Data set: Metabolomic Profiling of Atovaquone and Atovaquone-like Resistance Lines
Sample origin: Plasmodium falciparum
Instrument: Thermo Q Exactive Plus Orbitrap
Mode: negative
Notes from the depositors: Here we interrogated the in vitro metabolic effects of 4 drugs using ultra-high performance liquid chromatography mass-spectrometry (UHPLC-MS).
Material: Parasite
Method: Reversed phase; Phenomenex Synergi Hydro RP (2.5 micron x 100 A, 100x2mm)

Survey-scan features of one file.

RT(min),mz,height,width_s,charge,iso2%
8.05,104.043,3.2e5,139,-,-
8.29,143.021,3.6e5,150,-,-
8.49,204.124,3.3e5,43,-,-
8.64,204.124,3.7e5,8,-,-
8.66,219.087,3.1e5,102,-,-
8.67,171.139,3.2e5,330,-,-
8.77,143.991,8.2e5,85,1,-
8.89,218.139,3.8e6,101,-,-
8.89,155.002,1.9e6,151,-,-
8.89,157.123,6.2e5,458,-,-
8.89,115.040,5.0e5,145,-,-
8.89,87.009,3.7e5,77,-,-
9.06,219.143,4.3e5,98,-,-
9.07,158.118,1.3e6,74,-,-
9.07,204.124,3.8e5,49,1,-
9.37,181.009,6.4e5,101,-,-
9.45,130.944,1.5e6,157,-,-
9.45,160.935,7.9e5,131,-,-
9.49,115.921,1.3e6,82,-,-
9.49,99.006,3.8e5,80,-,-
9.50,211.010,9.4e5,490,-,-
9.50,100.934,8.0e5,151,-,-
9.50,113.022,4.5e5,78,-,-
9.99,378.187,3.3e5,81,1,-
10.13,215.184,1.2e6,83,-,-
10.17,296.184,1.5e6,83,-,-
10.22,214.181,9.4e6,83,-,-
10.22,310.169,4.9e5,83,-,-
10.22,372.170,3.2e5,77,-,-
10.50,352.159,6.2e5,35,-,-
10.65,117.056,5.9e5,8,1,-
10.66,171.066,1.4e6,6,1,-
10.66,210.150,8.3e5,5,1,-
10.66,145.050,5.4e5,5,1,-
10.66,341.317,3.2e5,5,1,-
10.67,127.040,8.8e5,4,1,-
10.68,189.008,3.2e5,75,-,-
10.69,384.149,1.7e6,5,1,3
10.69,354.138,5.7e5,7,1,-
10.70,381.009,9.3e5,16,1,-
10.71,217.003,1.8e7,14,1,-
10.71,299.006,3.7e6,15,1,-
10.71,202.987,2.0e6,14,1,1
10.71,284.990,7.8e5,17,-,-
10.71,201.026,6.1e5,16,1,15
10.71,220.996,4.0e5,14,-,-
10.72,374.992,1.0e6,8,1,2
10.72,456.996,3.5e5,8,1,-
10.74,234.976,4.0e6,16,1,38
10.74,372.171,8.6e5,22,-,-
10.74,316.979,7.3e5,17,1,-
10.75,261.029,4.6e5,14,-,-
10.98,276.199,3.4e5,38,1,-
11.03,296.184,1.7e6,38,1,-
11.03,373.307,5.2e5,121,1,-
11.04,310.169,5.2e5,36,1,-
11.08,368.154,4.1e5,40,1,-
11.33,141.055,4.0e5,44,-,-
11.41,219.087,3.9e5,36,-,-
11.46,117.019,9.9e5,20,-,-
11.51,219.087,3.7e5,6,-,-
11.55,219.087,3.4e5,3,-,-
11.56,233.103,2.0e6,42,-,-
11.58,209.059,3.1e5,46,1,34
11.59,232.119,4.9e5,159,-,-
11.59,219.087,3.2e5,6,-,-
11.59,263.007,3.2e5,76,-,-
11.68,327.037,4.3e5,141,-,-
11.73,245.034,1.2e6,144,-,-
11.76,352.159,5.2e5,58,1,-
11.86,246.135,3.7e5,127,-,-
12.04,218.140,4.6e6,86,-,-
12.04,183.027,1.3e6,31,-,-
12.04,114.092,4.0e5,49,-,-
12.05,194.095,5.5e5,61,-,-
12.10,154.087,8.7e5,40,1,-
12.10,219.143,5.2e5,88,-,-
12.12,170.052,3.6e5,134,-,-
12.16,169.048,5.5e6,137,-,-
12.16,197.079,9.7e5,58,-,-
12.16,246.171,8.3e5,58,-,-
12.17,251.051,8.7e5,142,-,-
12.17,129.056,5.6e5,38,-,-
12.30,200.166,1.2e6,31,-,-
12.30,289.213,4.1e5,52,-,-
12.30,229.192,3.9e5,45,1,-
12.31,172.098,3.1e6,73,-,-
12.35,131.035,4.4e5,17,1,-
12.42,186.113,3.4e5,195,-,-
12.42,151.061,3.3e5,7,-,-
12.42,174.113,3.1e5,65,-,-
12.51,191.092,1.0e6,19,1,-
12.52,244.192,3.7e5,40,-,-
12.52,243.208,3.6e5,23,-,-
12.62,303.229,5.4e5,23,1,-
12.62,282.207,3.2e5,19,1,-
12.67,187.061,6.4e5,11,1,-
12.78,145.051,1.8e6,8,1,-
12.78,147.066,4.3e5,20,1,-
12.78,167.033,4.0e5,8,-,-
12.85,258.207,1.2e6,24,1,-
12.92,112.040,4.0e5,11,-,-
12.93,145.087,4.2e6,18,1,-
12.93,117.056,1.4e6,19,1,-
12.93,159.066,1.1e6,14,1,2
12.93,227.090,5.5e5,18,1,-
12.93,150.056,4.4e5,44,-,-
13.00,228.197,2.3e6,25,1,-
13.02,154.087,7.7e5,30,-,-
13.11,185.082,8.5e5,18,1,-
13.12,112.986,3.0e6,11,1,-
13.12,274.166,1.1e6,49,-,-
13.12,194.989,3.4e5,12,-,-
13.18,219.124,3.3e5,81,-,-
13.19,129.019,1.2e6,9,1,-
13.26,191.092,5.4e6,11,1,1
13.28,161.082,1.1e6,14,1,-
13.31,158.082,3.6e5,18,-,-
13.35,230.176,1.7e6,29,-,-
13.38,141.055,9.9e5,14,-,-
13.47,225.074,3.5e5,27,-,-
13.48,143.071,2.2e6,18,1,-
13.48,242.176,3.3e5,15,1,-
13.52,186.077,3.2e5,9,1,-
13.59,224.129,3.3e5,14,1,-
13.63,131.071,1.7e6,11,1,-
13.63,213.075,4.8e5,12,1,-
13.64,158.118,1.0e6,41,1,-
13.64,189.077,7.6e5,9,1,-
13.64,129.056,6.6e5,11,1,-
13.64,168.067,5.4e5,129,-,-
13.64,136.077,4.7e5,15,1,-
13.64,151.061,3.2e5,140,-,-
13.70,198.077,4.7e5,7,1,-
13.70,368.153,4.3e5,27,-,-
13.71,284.223,3.8e5,14,1,-
13.73,214.181,1.2e7,18,1,1
13.73,296.184,1.3e6,17,1,-
13.74,276.199,3.1e5,20,1,-
13.78,201.077,2.2e6,7,1,-
13.78,169.087,3.5e5,10,1,-
13.81,115.040,3.6e6,9,1,-
13.81,237.074,8.9e5,15,1,-
13.81,197.043,6.9e5,9,1,-
13.82,112.040,4.3e5,7,-,-
13.84,129.092,7.3e5,8,1,-
13.87,202.108,5.0e5,9,1,-
13.87,162.893,3.2e5,12,-,-
13.88,348.185,6.0e5,7,1,4
13.89,155.071,1.8e7,14,1,1
13.89,111.082,2.1e6,12,1,-
13.89,216.909,4.6e5,7,-,-
13.89,194.927,4.6e5,6,-,-
13.89,178.963,4.3e5,10,-,-
13.92,141.056,9.2e5,3,1,-
13.94,260.150,5.1e5,66,1,-
13.94,203.056,4.7e5,8,1,-
13.96,200.129,3.9e5,17,-,-
13.99,199.097,5.6e5,4,1,-
14.00,171.066,8.1e5,10,1,-
14.00,165.019,4.6e5,7,1,-
14.00,156.067,4.5e5,22,1,-
14.05,175.097,9.2e6,8,1,1
14.05,161.082,1.3e6,9,1,-
14.06,415.354,3.6e5,13,1,-
14.07,211.098,3.9e5,8,1,-
14.13,145.087,4.4e7,9,1,1
14.13,227.090,3.6e6,11,1,1
14.13,313.163,1.5e6,7,1,-
14.13,291.181,5.7e5,6,1,-
14.13,213.074,5.2e5,12,1,-
14.13,309.093,3.7e5,11,1,-
14.15,286.239,6.9e6,11,1,1
14.15,173.082,5.7e6,9,1,1
14.15,189.094,5.3e5,11,1,32
14.15,368.242,3.2e5,12,1,-
14.15,115.076,3.2e5,8,-,-
14.19,355.260,6.2e5,10,1,-
14.19,212.166,4.8e5,10,1,-
14.21,143.035,1.3e7,6,1,1
14.21,182.988,4.8e5,26,-,-
14.24,226.145,6.0e5,32,1,-
14.28,158.082,1.2e6,12,1,-
14.28,259.166,4.8e5,11,1,-
14.32,272.114,1.4e6,8,1,-
14.32,228.124,1.2e6,7,1,-
14.33,211.098,4.9e5,9,1,-
14.33,232.155,4.8e5,21,-,-
14.36,268.119,1.3e6,8,1,-
14.43,198.077,3.3e5,9,1,-
14.44,111.082,1.3e6,9,1,-
14.45,172.098,1.3e6,20,1,-
14.45,185.082,8.6e5,34,-,-
14.45,127.076,6.1e5,21,1,-
14.46,208.134,2.4e6,9,1,-
14.46,136.077,4.0e5,14,-,-
14.47,244.155,3.3e5,18,1,-
14.49,170.082,4.0e5,28,-,-
14.52,302.161,5.8e5,12,-,-
14.53,170.119,6.2e5,58,1,-
14.54,316.249,3.2e5,14,-,-
14.58,171.066,7.6e5,14,1,-
14.59,198.113,7.6e5,28,1,-
14.59,169.087,5.4e5,9,1,-
14.62,327.179,4.0e5,7,-,-
14.63,286.239,4.2e6,10,1,-
14.65,269.137,3.8e5,7,1,-
14.65,404.265,3.3e5,11,-,-
14.65,446.349,6.5e5,6,1,-
14.65,323.109,5.1e5,8,1,-
14.65,318.229,3.5e5,8,-,-
14.66,241.106,6.6e6,9,1,1
14.66,203.110,9.8e5,12,1,57
14.66,129.056,9.0e5,8,1,-
14.66,265.127,4.3e5,12,1,13
14.67,341.194,8.8e6,6,1,1
14.68,159.102,1.7e8,8,1,1
14.68,319.212,1.2e7,6,1,1
14.68,388.271,4.6e6,11,1,2
14.68,327.198,1.3e6,6,1,-
14.68,339.179,1.1e6,5,1,-
14.68,358.224,1.1e6,12,1,-
14.68,317.197,5.8e5,5,1,-
14.68,217.061,5.6e5,8,1,-
14.68,317.092,4.2e5,7,1,-
14.68,523.286,3.6e5,6,1,-
14.69,157.087,1.6e7,8,1,3
14.69,239.090,8.4e5,8,1,-
14.69,259.135,4.5e5,9,-,-
14.69,255.090,3.5e5,10,-,-
14.69,402.250,3.3e5,12,1,-
14.72,403.281,5.9e5,9,1,-
14.74,315.181,4.2e5,8,-,-
14.74,386.255,4.0e5,12,-,-
14.75,337.163,3.2e5,7,1,-
14.76,288.182,5.1e6,18,1,-
14.79,155.072,9.6e6,8,1,-
14.79,187.097,2.0e6,10,1,-
14.79,156.103,1.8e6,60,1,-
14.79,143.108,7.5e5,10,1,6
14.79,384.239,7.1e5,6,1,-
14.79,111.081,6.6e5,8,-,-
14.79,345.276,6.4e5,10,1,-
14.81,165.019,2.0e6,6,1,-
14.84,305.197,1.1e6,9,1,-
14.85,145.087,3.2e7,11,1,1
14.85,374.255,9.6e5,11,1,-
14.85,327.179,4.5e5,8,1,-
14.85,344.208,3.2e5,12,-,-
14.86,291.181,3.5e5,6,1,-
14.92,144.067,3.8e6,7,1,-
14.92,226.070,5.2e5,8,1,-
14.95,115.921,6.9e5,47,-,-
14.95,390.286,3.3e5,9,1,-
14.96,225.113,1.2e6,7,1,-
14.98,168.103,7.4e5,9,1,-
15.02,175.097,6.8e6,8,1,1
15.06,170.082,9.9e6,7,1,1
15.06,159.066,8.0e5,15,1,-
15.10,171.066,1.2e6,8,1,-
15.10,259.166,3.7e5,14,-,-
15.10,137.061,3.3e5,10,-,-
15.13,153.103,1.1e6,10,1,-
15.14,274.166,1.5e6,29,1,-
15.15,303.192,4.5e5,11,1,-
15.18,286.166,6.4e5,12,1,-
15.18,154.051,3.1e5,7,-,-
15.19,154.124,1.1e6,10,-,-
15.19,129.056,5.4e5,10,1,-
15.20,162.982,1.7e6,7,1,-
15.20,118.992,7.2e5,7,-,-
15.22,314.234,5.3e5,8,-,-
15.25,226.145,7.3e5,20,-,-
15.27,244.155,4.4e6,7,1,1
15.27,140.072,1.2e6,7,1,-
15.27,246.171,9.3e5,11,1,-
15.27,185.082,7.5e5,8,1,-
15.27,195.150,4.5e5,11,1,-
15.28,141.092,5.0e5,20,-,-
15.29,264.137,1.0e6,15,-,-
15.30,266.134,3.4e5,14,-,-
15.31,302.161,3.8e5,11,1,-
15.32,174.113,1.5e6,11,1,-
15.32,129.092,9.2e5,9,1,-
15.33,228.160,8.9e5,20,1,-
15.33,127.076,4.1e5,11,1,-
15.37,171.066,1.3e6,9,1,-
15.41,158.119,3.8e5,37,-,-
15.42,290.197,4.2e5,13,1,-
15.43,212.166,4.4e5,8,1,-
15.44,184.098,6.4e5,13,-,-
15.46,242.140,6.4e5,7,1,-
15.49,244.155,3.4e6,5,1,1
15.50,286.239,1.0e7,7,1,1
15.50,199.098,5.2e5,3,-,-
15.50,224.129,5.0e5,9,-,-
15.50,230.176,3.2e5,38,1,-
15.58,300.254,3.9e5,20,1,-
15.59,256.228,8.4e5,8,1,-
15.73,272.114,7.4e5,7,1,-
15.80,399.323,7.2e5,14,1,3
15.80,270.208,3.6e5,10,1,-
15.81,385.307,3.7e5,16,1,-
15.98,388.271,5.2e5,15,1,2
16.02,319.213,4.1e6,7,1,1
16.02,341.194,1.8e6,7,1,1
16.07,517.422,9.3e5,16,1,5
16.09,355.260,1.2e6,10,1,-
16.09,455.349,4.2e5,8,1,5
16.11,286.239,2.1e6,11,1,1
16.12,406.281,5.5e5,8,1,3
16.23,357.312,1.8e6,14,1,2
16.24,393.289,4.1e5,13,-,-
16.24,268.228,4.0e5,9,1,-
16.31,259.166,3.5e5,15,1,-
16.32,285.255,6.3e5,14,1,-
16.33,345.276,6.1e5,15,1,2
16.46,294.133,9.4e5,8,1,-
16.46,318.154,3.5e5,9,1,-
16.46,302.197,3.4e5,16,1,-
16.46,326.197,3.4e5,12,1,-
16.59,254.140,4.1e5,7,1,-
16.61,324.254,4.6e5,9,1,-
16.66,286.239,3.0e6,11,1,1
16.67,406.279,7.7e5,20,-,-
16.70,300.254,3.1e7,10,1,1
16.70,310.238,1.6e6,9,1,1
16.70,459.380,1.1e6,8,1,4
16.70,382.257,6.2e5,9,1,-
16.70,601.516,5.1e5,7,1,7
16.70,405.282,3.9e5,21,-,-
16.71,317.244,1.4e6,9,1,1
16.77,529.422,1.2e6,8,1,5
16.78,274.166,8.5e5,11,-,-
16.78,316.213,3.9e5,12,1,-
16.80,288.182,8.0e6,10,1,1
16.80,388.271,3.6e5,10,1,-
16.83,264.137,6.3e5,10,1,31
16.83,499.412,5.7e5,10,1,5
16.83,429.370,4.8e5,16,1,3
16.86,270.244,3.6e6,16,1,-
16.87,284.223,1.7e6,11,1,1
16.87,284.187,4.1e5,9,1,-
16.95,332.261,3.1e5,17,1,6
16.96,272.187,1.0e6,12,1,-
17.05,258.135,4.9e5,9,1,-
17.10,399.323,4.1e6,11,1,3
17.10,375.278,1.8e6,10,1,32
17.10,339.302,9.4e5,10,1,2
17.10,385.307,8.9e5,11,1,-
17.15,359.255,4.3e5,17,-,-
17.15,252.160,4.1e5,10,1,-
17.16,264.197,7.7e5,8,1,-
17.20,359.292,1.4e6,12,1,2
17.20,552.438,5.9e5,7,1,5
17.20,299.270,4.6e5,12,1,-
17.23,422.303,1.1e6,6,1,3
17.23,294.132,6.8e5,7,-,-
17.24,439.281,4.4e5,9,1,-
17.25,353.281,1.7e6,9,1,2
17.26,274.202,1.8e6,13,1,-
17.26,302.197,3.1e5,12,1,-
17.35,270.244,3.1e6,8,1,1
17.35,260.150,3.1e5,9,1,-
17.41,254.140,4.5e6,7,1,1
17.41,282.244,3.4e5,7,1,-
17.42,284.187,4.0e5,8,1,-
17.45,406.279,3.6e5,5,1,-
17.46,300.254,1.2e7,6,1,1
17.47,272.187,6.0e5,13,1,-
17.48,469.292,1.8e6,6,1,3
17.49,385.271,1.0e6,10,-,-
17.49,527.406,8.8e5,6,1,5
17.49,441.334,6.9e5,8,1,3
17.49,525.354,4.9e5,12,1,-
17.49,471.344,3.5e5,8,1,-
17.50,436.318,1.2e6,8,1,3
17.50,566.454,9.2e5,9,1,6
17.50,439.318,7.3e5,7,1,-
17.50,549.388,5.0e5,6,1,-
17.50,457.328,4.8e5,9,1,-
17.51,262.121,4.5e5,9,1,-
17.51,718.396,4.3e5,5,1,9
17.52,724.413,1.1e6,6,1,9
17.53,453.297,4.0e7,6,1,4
17.53,475.278,1.3e7,6,1,4
17.53,423.287,1.4e6,7,1,4
17.53,288.162,7.5e5,8,1,46
17.53,284.103,4.6e5,9,1,33
17.54,322.133,7.6e5,9,1,6
17.54,386.255,6.6e5,11,1,-
17.56,308.148,4.4e6,11,1,1
17.56,332.169,1.7e6,13,1,2
17.56,455.312,1.2e6,10,1,3
17.56,507.344,8.4e5,7,1,4
17.56,331.173,8.1e5,13,-,-
17.56,294.132,3.9e5,13,-,-
17.56,390.151,3.4e5,15,1,-
17.58,465.297,3.4e5,8,1,-
17.59,253.156,1.4e6,7,1,-
